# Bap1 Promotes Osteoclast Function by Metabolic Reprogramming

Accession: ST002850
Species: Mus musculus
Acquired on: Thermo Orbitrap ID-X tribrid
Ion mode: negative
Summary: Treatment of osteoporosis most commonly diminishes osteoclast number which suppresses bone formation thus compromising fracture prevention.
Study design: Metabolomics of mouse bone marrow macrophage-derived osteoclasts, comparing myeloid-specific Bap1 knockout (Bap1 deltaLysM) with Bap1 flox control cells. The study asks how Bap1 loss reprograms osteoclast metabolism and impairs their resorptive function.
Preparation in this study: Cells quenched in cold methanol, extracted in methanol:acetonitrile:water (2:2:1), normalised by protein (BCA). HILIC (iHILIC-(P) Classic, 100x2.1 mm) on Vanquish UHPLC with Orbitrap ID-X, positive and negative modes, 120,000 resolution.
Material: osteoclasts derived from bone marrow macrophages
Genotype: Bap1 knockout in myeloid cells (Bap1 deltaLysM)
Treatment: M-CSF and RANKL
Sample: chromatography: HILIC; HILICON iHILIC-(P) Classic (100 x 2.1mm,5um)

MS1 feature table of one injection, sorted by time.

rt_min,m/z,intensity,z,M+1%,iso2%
0.34,285.271,1.4e3,-,-,-
0.34,227.093,1.3e3,-,-,-
0.34,160.040,1.2e3,-,-,-
0.37,99.020,2.1e4,-,-,-
0.37,134.047,1.9e4,-,-,-
0.37,276.932,1.6e4,-,-,-
0.37,75.009,1.4e4,-,-,-
0.37,99.926,1.3e4,-,-,-
0.37,87.009,1.3e4,-,-,-
0.37,235.954,9.4e3,-,-,-
0.37,147.030,4.8e3,-,-,-
0.37,298.914,3.5e3,-,-,-
0.37,127.040,3.0e3,-,-,-
0.37,440.872,2.9e3,-,-,-
0.37,213.186,2.7e3,-,-,-
0.37,158.082,2.3e3,-,-,-
0.37,358.880,2.0e3,-,-,-
0.37,518.849,1.7e3,-,-,-
0.37,122.061,1.6e3,-,-,-
0.37,80.975,1.6e3,-,-,-
0.41,96.977,2.3e4,-,-,-
0.41,116.072,7.8e3,-,-,-
0.41,124.040,5.5e3,-,-,-
0.41,173.957,2.6e3,-,-,-
0.47,130.087,1.5e4,1,9,-
0.47,141.021,2.5e3,-,-,-
0.47,111.045,1.9e3,-,-,-
0.47,166.062,1.5e3,-,-,-
0.50,172.958,2.4e4,-,-,-
0.50,299.202,4.3e3,1,30,-
0.50,208.935,4.0e3,-,-,-
0.50,280.903,2.0e3,-,-,-
0.50,126.056,1.9e3,-,-,-
0.50,260.918,1.6e3,-,-,-
0.50,115.921,1.6e3,-,-,-
0.50,134.973,1.4e3,-,-,-
0.50,167.071,1.2e3,-,-,-
0.53,83.025,3.6e4,-,-,-
0.53,258.921,1.3e4,-,-,-
0.53,93.001,1.2e4,-,-,-
